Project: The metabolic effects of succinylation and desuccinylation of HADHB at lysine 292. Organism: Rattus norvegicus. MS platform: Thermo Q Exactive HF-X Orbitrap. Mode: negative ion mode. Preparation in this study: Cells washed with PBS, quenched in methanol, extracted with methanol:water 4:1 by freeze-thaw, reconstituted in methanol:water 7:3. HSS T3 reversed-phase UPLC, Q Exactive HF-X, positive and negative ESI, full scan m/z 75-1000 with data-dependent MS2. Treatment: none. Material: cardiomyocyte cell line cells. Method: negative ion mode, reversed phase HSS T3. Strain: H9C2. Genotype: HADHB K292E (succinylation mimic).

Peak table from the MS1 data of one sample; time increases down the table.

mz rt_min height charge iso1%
738.536 6.53 1.0e6 - -
602.193 6.53 8.3e5 - -
391.074 6.53 7.8e5 - -
315.176 6.53 7.6e5 - -
467.064 6.53 5.4e5 - -
235.169 6.54 1.9e6 - -
413.198 6.54 1.6e6 - -
721.503 6.54 1.4e6 - -
736.526 6.54 1.3e6 - -
253.181 6.54 1.2e6 - -
768.552 6.54 8.6e5 - -
763.522 6.54 5.9e5 - -
75.558 6.54 4.8e5 - -
112.998 6.54 4.7e5 - -
231.160 6.55 5.8e6 - -
263.165 6.55 3.5e6 - -
325.201 6.55 3.2e6 1 32
208.098 6.55 2.5e6 - -
225.051 6.55 1.3e6 - -
299.222 6.55 7.2e5 - -
197.154 6.55 6.6e5 - -
328.763 6.55 6.2e5 - -
158.081 6.55 4.7e5 - -
249.185 6.56 1.2e6 - -
450.176 6.56 5.4e5 - -
438.264 6.58 1.4e6 - -
256.191 6.58 1.1e6 - -
219.139 6.58 8.5e5 - -
295.228 6.58 7.5e5 - -
343.285 6.58 7.2e5 - -
144.991 6.58 6.1e5 - -
357.228 6.58 5.5e5 - -
321.172 6.58 4.6e5 - -
241.180 6.59 4.3e6 - -
540.327 6.59 3.3e6 1 26
454.323 6.59 3.1e6 - -
570.322 6.59 2.1e6 - -
223.133 6.59 1.7e6 - -
346.226 6.59 1.6e6 - -
257.211 6.59 1.4e6 - -
